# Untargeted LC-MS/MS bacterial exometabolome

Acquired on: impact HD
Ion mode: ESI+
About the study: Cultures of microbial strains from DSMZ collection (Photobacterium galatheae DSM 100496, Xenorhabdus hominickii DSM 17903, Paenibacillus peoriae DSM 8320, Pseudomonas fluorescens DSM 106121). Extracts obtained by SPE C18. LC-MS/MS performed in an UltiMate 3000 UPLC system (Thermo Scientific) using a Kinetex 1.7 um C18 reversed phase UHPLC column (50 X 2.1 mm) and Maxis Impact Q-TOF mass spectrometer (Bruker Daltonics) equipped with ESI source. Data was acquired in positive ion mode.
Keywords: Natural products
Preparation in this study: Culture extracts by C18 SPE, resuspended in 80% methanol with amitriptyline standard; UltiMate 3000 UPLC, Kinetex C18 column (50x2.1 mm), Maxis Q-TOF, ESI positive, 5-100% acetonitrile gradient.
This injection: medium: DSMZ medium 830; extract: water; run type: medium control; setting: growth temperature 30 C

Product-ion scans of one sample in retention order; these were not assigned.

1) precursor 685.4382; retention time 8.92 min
685.3143 : 5, 685.4380 : 999

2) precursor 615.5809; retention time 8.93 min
104.9495 : 19, 123.0021 : 18, 132.9500 : 12, 164.0394 : 11, 176.0335 : 11, 186.9715 : 11, 195.0729 : 19, 196.9458 : 11,
209.0539 : 11, 225.0830 : 11, 255.0996 : 24, 305.1227 : 11, 325.1430 : 14, 369.1441 : 13, 425.2568 : 11, 441.2657 : 13,
456.2379 : 10, 557.4229 : 13, 559.5078 : 24, 560.5291 : 15, 613.3260 : 14, 613.4172 : 16, 613.5204 : 19, 615.5815 : 999

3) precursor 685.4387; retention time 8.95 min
685.4386 : 999

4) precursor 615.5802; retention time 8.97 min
104.9488 : 16, 123.0040 : 7, 148.8912 : 8, 175.0041 : 9, 181.0547 : 19, 186.9675 : 15, 197.0533 : 10, 251.1049 : 8,
269.1165 : 8, 271.1097 : 7, 293.1571 : 11, 309.1530 : 10, 329.1472 : 10, 441.1498 : 7, 449.2436 : 7, 559.5164 : 25,
613.3424 : 11, 613.5535 : 13, 615.5805 : 999

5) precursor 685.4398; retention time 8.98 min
685.4392 : 999

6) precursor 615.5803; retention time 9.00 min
104.9492 : 19, 132.9481 : 18, 132.9839 : 8, 173.0476 : 7, 175.0065 : 13, 176.0349 : 7, 193.0527 : 8, 205.0190 : 7,
215.0636 : 8, 237.0876 : 7, 251.1040 : 9, 329.1517 : 9, 341.1255 : 7, 377.2285 : 9, 559.5186 : 20, 612.4349 : 7,
613.3113 : 10, 613.3519 : 12, 613.5256 : 13, 613.5650 : 14, 615.5814 : 999

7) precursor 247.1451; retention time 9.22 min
82.8972 : 36, 107.0190 : 44, 107.9234 : 62, 124.0471 : 999, 125.0527 : 34, 148.0521 : 298, 149.0548 : 44, 165.0816 : 90,
166.0843 : 35, 184.8575 : 109, 189.0818 : 29

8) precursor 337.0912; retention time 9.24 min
107.0180 : 425, 107.9224 : 224, 124.0485 : 432, 148.0538 : 560, 172.0560 : 610, 175.0045 : 254, 184.8617 : 999, 213.0885 : 785,
221.0911 : 224, 230.1152 : 468, 254.1252 : 366, 277.1245 : 234, 279.1435 : 300, 337.0926 : 511

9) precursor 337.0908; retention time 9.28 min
80.8979 : 160, 82.8957 : 112, 118.9355 : 42, 138.8694 : 124, 162.8745 : 46, 182.8638 : 92, 184.8595 : 999, 202.8716 : 48,
242.8240 : 134, 254.1215 : 103, 337.0890 : 83

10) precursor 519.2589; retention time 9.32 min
123.0747 : 20, 184.8598 : 118, 185.8593 : 24, 200.8369 : 22, 242.8283 : 43, 244.8181 : 17, 390.2230 : 17, 519.2585 : 999

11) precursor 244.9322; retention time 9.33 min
80.8987 : 196, 82.8963 : 30, 83.0115 : 47, 104.9492 : 103, 107.0165 : 87, 124.0475 : 999, 125.0510 : 54, 148.0518 : 256,
165.0821 : 98, 184.8601 : 62, 189.0856 : 35

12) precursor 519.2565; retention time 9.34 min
64.9235 : 31, 104.9489 : 596, 105.9540 : 39, 106.9223 : 34, 120.9487 : 23, 128.9137 : 124, 140.0372 : 28, 146.9457 : 24,
172.9496 : 53, 186.9666 : 580, 187.9719 : 176, 188.9395 : 87, 188.9712 : 36, 191.0001 : 24, 206.9111 : 35, 214.9434 : 107,
228.9591 : 373, 254.9606 : 38, 268.9808 : 130, 269.9835 : 86, 270.9373 : 21, 270.9831 : 95, 352.9593 : 27, 353.0736 : 47,
353.1431 : 22, 357.1432 : 32, 445.3826 : 21, 519.2581 : 999

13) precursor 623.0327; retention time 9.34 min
64.9238 : 25, 104.9484 : 42, 172.9488 : 23, 186.9666 : 105, 214.9421 : 134, 228.9598 : 999, 229.9639 : 40, 254.9612 : 36,
268.9795 : 97, 310.9724 : 23, 378.9637 : 43, 392.9787 : 58, 540.0020 : 49, 623.0313 : 52

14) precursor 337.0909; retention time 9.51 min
90.9305 : 126, 104.9486 : 999, 172.9487 : 97, 173.0468 : 21, 175.0029 : 53, 186.9670 : 266, 212.0173 : 24, 244.8790 : 21,
254.9621 : 65, 270.8856 : 23, 274.9495 : 28, 292.9681 : 26, 337.0905 : 187

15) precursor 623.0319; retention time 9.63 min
287.9290 : 48, 331.9385 : 68, 351.9474 : 57, 393.9594 : 138, 395.9544 : 41, 413.9675 : 128, 415.9644 : 110, 455.9796 : 127,
475.9887 : 145, 477.9830 : 289, 478.9835 : 39, 540.0038 : 817, 541.0068 : 93, 558.0126 : 288, 623.0317 : 999

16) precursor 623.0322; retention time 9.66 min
289.9277 : 47, 331.9392 : 73, 351.9460 : 51, 393.9603 : 148, 413.9675 : 110, 415.9608 : 139, 455.9826 : 143, 457.9766 : 51,
475.9883 : 159, 477.9824 : 337, 540.0021 : 834, 541.0080 : 92, 558.0145 : 301, 623.0320 : 999

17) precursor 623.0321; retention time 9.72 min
287.9286 : 40, 331.9402 : 69, 351.9463 : 60, 353.9403 : 42, 393.9592 : 166, 413.9676 : 119, 415.9646 : 112, 455.9814 : 157,
457.9747 : 50, 475.9871 : 164, 477.9835 : 297, 540.0026 : 862, 541.0056 : 87, 558.0131 : 285, 559.0170 : 42, 623.0319 : 999

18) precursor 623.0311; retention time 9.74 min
289.9255 : 46, 331.9380 : 77, 351.9461 : 54, 393.9597 : 141, 413.9665 : 103, 415.9635 : 108, 455.9809 : 137, 457.9752 : 51,
475.9885 : 168, 477.9846 : 304, 540.0026 : 784, 541.0043 : 88, 558.0141 : 284, 623.0326 : 999

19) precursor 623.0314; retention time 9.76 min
289.9271 : 63, 329.9431 : 42, 331.9398 : 103, 351.9457 : 64, 353.9427 : 48, 393.9601 : 190, 413.9691 : 111, 415.9633 : 129,
455.9795 : 175, 457.9750 : 52, 475.9876 : 207, 477.9841 : 389, 478.9880 : 43, 540.0035 : 930, 541.0058 : 111, 558.0140 : 345,
623.0319 : 999

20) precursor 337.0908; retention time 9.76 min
98.9300 : 672, 100.9568 : 45, 101.9056 : 202, 110.0277 : 92, 116.9442 : 410, 119.9207 : 105, 134.9589 : 156, 137.9357 : 84,
152.9769 : 47, 155.9471 : 45, 179.9335 : 248, 194.9716 : 93, 197.9462 : 589, 198.9604 : 64, 215.9592 : 494, 216.9243 : 87,
218.9493 : 64, 230.9404 : 72, 234.9365 : 129, 236.9591 : 84, 250.9532 : 167, 252.9516 : 170, 256.9445 : 151, 274.9568 : 395,
275.9644 : 54, 292.9680 : 999, 293.9719 : 67, 337.0883 : 259

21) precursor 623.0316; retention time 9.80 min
289.9261 : 62, 331.9387 : 82, 351.9466 : 62, 353.9417 : 44, 393.9593 : 160, 413.9680 : 108, 415.9647 : 132, 455.9794 : 125,
457.9738 : 38, 475.9859 : 139, 477.9829 : 284, 478.9770 : 40, 540.0026 : 782, 541.0071 : 91, 558.0144 : 295, 623.0319 : 999

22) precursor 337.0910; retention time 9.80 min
98.9302 : 304, 101.9050 : 289, 110.0292 : 142, 116.9447 : 260, 119.9206 : 117, 134.9594 : 87, 137.9331 : 81, 152.9714 : 142,
155.9478 : 60, 176.9595 : 60, 179.9336 : 254, 194.9744 : 143, 196.9681 : 63, 197.9468 : 436, 200.9344 : 86, 215.9586 : 579,
218.9481 : 82, 232.9405 : 90, 234.9386 : 133, 250.9543 : 92, 252.9500 : 195, 256.9457 : 138, 257.9607 : 61, 274.9567 : 415,
275.9660 : 81, 292.9691 : 999, 293.9681 : 66, 337.0906 : 167

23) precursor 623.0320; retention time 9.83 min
289.9257 : 48, 331.9404 : 80, 351.9463 : 66, 373.9531 : 43, 393.9606 : 159, 413.9678 : 105, 415.9633 : 108, 455.9809 : 156,
457.9735 : 44, 475.9870 : 171, 477.9833 : 296, 540.0028 : 824, 541.0052 : 86, 558.0139 : 297, 623.0319 : 999

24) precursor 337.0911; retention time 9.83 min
98.9303 : 526, 101.9057 : 424, 110.0298 : 98, 116.9455 : 299, 119.9209 : 169, 134.9585 : 197, 137.9351 : 159, 152.9720 : 70,
176.9612 : 72, 178.9532 : 80, 179.9342 : 313, 182.9224 : 85, 194.9719 : 145, 196.9690 : 68, 197.9468 : 612, 198.9425 : 59,
208.9398 : 83, 215.9593 : 999, 216.9669 : 63, 234.9387 : 91, 236.9607 : 111, 250.9517 : 97, 252.9495 : 168, 256.9425 : 157,
257.9544 : 79, 274.9561 : 468, 292.9690 : 787, 337.0917 : 309

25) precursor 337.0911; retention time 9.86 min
98.9312 : 812, 101.9057 : 528, 110.0293 : 95, 116.9441 : 414, 119.9198 : 233, 134.9592 : 261, 137.9337 : 179, 152.9714 : 145,
168.8841 : 85, 176.9034 : 89, 176.9583 : 125, 179.9340 : 374, 194.9693 : 113, 196.9693 : 136, 197.9464 : 999, 198.9471 : 100,
200.9328 : 165, 214.9304 : 93, 215.9604 : 842, 217.9553 : 123, 234.9363 : 100, 250.9527 : 102, 252.9469 : 119, 256.9433 : 201,
257.9522 : 91, 274.9568 : 284, 292.9676 : 910, 337.0902 : 322

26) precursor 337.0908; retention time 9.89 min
98.9302 : 373, 101.9072 : 333, 110.0281 : 81, 116.9452 : 290, 119.9199 : 201, 134.9612 : 106, 137.9334 : 59, 152.9724 : 113,
155.9463 : 120, 179.9337 : 399, 186.8985 : 64, 194.9707 : 102, 197.9468 : 999, 198.9598 : 123, 200.9342 : 105, 212.9842 : 83,
215.9598 : 872, 234.9384 : 65, 236.9572 : 84, 250.9550 : 59, 252.9449 : 142, 256.9417 : 218, 274.9572 : 280, 275.9689 : 83,
292.9700 : 575, 293.9722 : 95, 294.9390 : 84, 337.0936 : 382

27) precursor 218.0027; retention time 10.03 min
70.9053 : 111, 72.8835 : 87, 88.9192 : 35, 90.8997 : 209, 98.9282 : 761, 100.9351 : 40, 114.9054 : 49, 116.9424 : 487,
129.9534 : 91, 132.9169 : 875, 133.9130 : 36, 134.9563 : 270, 135.9605 : 36, 142.9152 : 161, 143.9432 : 53, 145.9385 : 142,
147.9401 : 34, 150.9306 : 999, 151.9324 : 97, 152.9694 : 150, 155.9357 : 95, 158.9705 : 143, 160.9659 : 208, 168.9436 : 95,
173.9500 : 127, 176.9546 : 60, 194.9578 : 40, 214.9913 : 72
